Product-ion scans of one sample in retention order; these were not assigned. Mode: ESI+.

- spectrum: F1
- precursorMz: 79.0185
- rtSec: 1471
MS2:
productMz 56.965 abundance 100
productMz 58.505 abundance 11
productMz 67.511 abundance 28
productMz 76.516 abundance 4
productMz 79.018 abundance 2
productMz 79.022 abundance 3

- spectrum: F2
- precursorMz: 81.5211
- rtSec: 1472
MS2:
productMz 56.965 abundance 100
productMz 67.019 abundance 6
productMz 69.921 abundance 6
productMz 79.055 abundance 8

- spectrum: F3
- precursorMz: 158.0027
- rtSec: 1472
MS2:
productMz 54.948 abundance 12
productMz 56.965 abundance 3
productMz 60.987 abundance 4
productMz 70.066 abundance 3
productMz 70.942 abundance 15
productMz 78.998 abundance 32
productMz 88.953 abundance 5
productMz 97.008 abundance 100
productMz 106.992 abundance 27
productMz 111.969 abundance 28
productMz 125.003 abundance 85
productMz 129.979 abundance 12
productMz 139.963 abundance 2
productMz 158.002 abundance 2

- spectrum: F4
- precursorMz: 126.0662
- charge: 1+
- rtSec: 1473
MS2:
productMz 56.965 abundance 16
productMz 71.952 abundance 2
productMz 84.056 abundance 2
productMz 84.960 abundance 100
productMz 102.971 abundance 12

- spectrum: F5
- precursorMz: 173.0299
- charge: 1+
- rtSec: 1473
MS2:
productMz 56.965 abundance 3
productMz 60.987 abundance 9
productMz 67.055 abundance 4
productMz 67.935 abundance 5
productMz 72.938 abundance 3
productMz 78.998 abundance 7
productMz 80.993 abundance 9
productMz 81.070 abundance 3
productMz 85.946 abundance 3
productMz 90.904 abundance 35
productMz 97.008 abundance 15
productMz 99.004 abundance 49
productMz 104.009 abundance 6
productMz 108.914 abundance 3
productMz 109.102 abundance 3
productMz 122.019 abundance 100
productMz 131.930 abundance 7
productMz 131.974 abundance 5
productMz 132.004 abundance 20
productMz 149.940 abundance 20
productMz 149.961 abundance 5
productMz 150.014 abundance 95

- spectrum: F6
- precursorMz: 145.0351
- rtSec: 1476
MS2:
productMz 60.987 abundance 12
productMz 62.930 abundance 4
productMz 75.027 abundance 6
productMz 78.998 abundance 13
productMz 84.960 abundance 2
productMz 93.037 abundance 9
productMz 97.008 abundance 33
productMz 99.004 abundance 4
productMz 99.044 abundance 2
productMz 104.009 abundance 2
productMz 121.966 abundance 5
productMz 122.019 abundance 100

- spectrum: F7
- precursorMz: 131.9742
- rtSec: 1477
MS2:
productMz 56.965 abundance 3
productMz 60.987 abundance 14
productMz 61.011 abundance 21
productMz 68.050 abundance 2
productMz 72.938 abundance 7
productMz 78.998 abundance 17
productMz 80.993 abundance 7
productMz 90.904 abundance 5
productMz 93.037 abundance 2
productMz 97.008 abundance 32
productMz 99.004 abundance 66
productMz 104.009 abundance 3
productMz 122.019 abundance 100

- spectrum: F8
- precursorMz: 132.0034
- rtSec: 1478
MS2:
productMz 60.987 abundance 13
productMz 61.011 abundance 20
productMz 68.050 abundance 3
productMz 72.938 abundance 5
productMz 78.998 abundance 21
productMz 80.993 abundance 7
productMz 90.904 abundance 7
productMz 97.008 abundance 38
productMz 99.004 abundance 81
productMz 104.009 abundance 3
productMz 122.019 abundance 100

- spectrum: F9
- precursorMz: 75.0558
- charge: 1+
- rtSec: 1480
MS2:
productMz 50.605 abundance 1
productMz 51.027 abundance 1
productMz 56.965 abundance 54
productMz 57.045 abundance 21
productMz 57.053 abundance 5
productMz 58.029 abundance 42
productMz 58.053 abundance 2
productMz 61.426 abundance 1
productMz 62.759 abundance 1
productMz 72.838 abundance 1
productMz 75.056 abundance 100

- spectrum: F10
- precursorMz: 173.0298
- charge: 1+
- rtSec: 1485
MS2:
productMz 51.941 abundance 5
productMz 55.935 abundance 3
productMz 56.965 abundance 4
productMz 60.987 abundance 8
productMz 67.055 abundance 5
productMz 67.935 abundance 6
productMz 72.938 abundance 6
productMz 78.998 abundance 9
productMz 80.993 abundance 8
productMz 81.070 abundance 4
productMz 90.904 abundance 39
productMz 97.008 abundance 15
productMz 99.004 abundance 50
productMz 104.009 abundance 6
productMz 122.019 abundance 100
productMz 131.930 abundance 7
productMz 131.974 abundance 4
productMz 131.997 abundance 3
productMz 132.004 abundance 17
productMz 149.940 abundance 22
productMz 149.961 abundance 6
productMz 150.014 abundance 87

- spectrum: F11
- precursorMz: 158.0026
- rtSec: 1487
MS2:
productMz 54.948 abundance 17
productMz 56.965 abundance 4
productMz 60.987 abundance 4
productMz 63.003 abundance 5
productMz 67.055 abundance 2
productMz 70.066 abundance 3
productMz 70.942 abundance 14
productMz 74.024 abundance 2
productMz 78.998 abundance 36
productMz 88.953 abundance 7
productMz 95.086 abundance 2
productMz 97.008 abundance 100
productMz 106.992 abundance 27
productMz 111.969 abundance 33
productMz 112.076 abundance 3
productMz 112.112 abundance 2
productMz 113.060 abundance 2
productMz 125.003 abundance 90
productMz 129.979 abundance 13
productMz 139.963 abundance 2
productMz 158.003 abundance 2

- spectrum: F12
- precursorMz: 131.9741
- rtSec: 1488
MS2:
productMz 60.987 abundance 15
productMz 61.011 abundance 20
productMz 68.050 abundance 2
productMz 72.938 abundance 4
productMz 78.998 abundance 18
productMz 80.993 abundance 6
productMz 90.904 abundance 6
productMz 97.008 abundance 37
productMz 99.004 abundance 70
productMz 122.019 abundance 100
productMz 126.998 abundance 3

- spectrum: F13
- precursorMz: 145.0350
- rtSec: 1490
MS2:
productMz 60.987 abundance 14
productMz 62.930 abundance 4
productMz 75.027 abundance 8
productMz 78.998 abundance 15
productMz 84.960 abundance 3
productMz 93.037 abundance 11
productMz 97.008 abundance 30
productMz 99.004 abundance 3
productMz 99.045 abundance 3
productMz 104.009 abundance 3
productMz 121.966 abundance 5
productMz 122.019 abundance 100

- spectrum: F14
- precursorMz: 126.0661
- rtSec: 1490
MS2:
productMz 56.965 abundance 19
productMz 71.952 abundance 3
productMz 84.960 abundance 100
productMz 102.971 abundance 13
productMz 120.981 abundance 3

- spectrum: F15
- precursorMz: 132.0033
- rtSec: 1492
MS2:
productMz 60.987 abundance 13
productMz 61.011 abundance 20
productMz 68.050 abundance 3
productMz 72.938 abundance 7
productMz 78.998 abundance 16
productMz 80.993 abundance 5
productMz 90.904 abundance 7
productMz 97.008 abundance 36
productMz 99.004 abundance 73
productMz 104.009 abundance 3
productMz 122.019 abundance 100
productMz 126.998 abundance 3
productMz 132.004 abundance 3

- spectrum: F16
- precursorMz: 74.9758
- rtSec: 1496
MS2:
productMz 56.965 abundance 100
productMz 57.045 abundance 39
productMz 57.054 abundance 8
productMz 58.006 abundance 2
productMz 58.029 abundance 72
productMz 58.053 abundance 4
productMz 68.612 abundance 2

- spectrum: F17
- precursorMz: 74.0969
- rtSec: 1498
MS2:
productMz 56.050 abundance 80
productMz 57.034 abundance 14
productMz 74.097 abundance 100

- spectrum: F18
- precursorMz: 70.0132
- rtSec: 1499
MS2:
productMz 56.156 abundance 22
productMz 56.965 abundance 100
productMz 59.334 abundance 23
productMz 67.510 abundance 34

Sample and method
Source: Arabidopsis thaliana
Mass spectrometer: Q Exactive
Study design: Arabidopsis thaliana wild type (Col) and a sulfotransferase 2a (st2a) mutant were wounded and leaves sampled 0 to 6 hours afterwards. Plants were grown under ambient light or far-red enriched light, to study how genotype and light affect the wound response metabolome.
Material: leaves
Genotype: wild type (Col)
Setting: ambient light
Time: 6 h after wounding
Method: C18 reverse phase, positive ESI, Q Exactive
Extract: methanol-water (1:1)
Treatment: wounding
Project: Athaliana WT mutant 0-6h positive mode
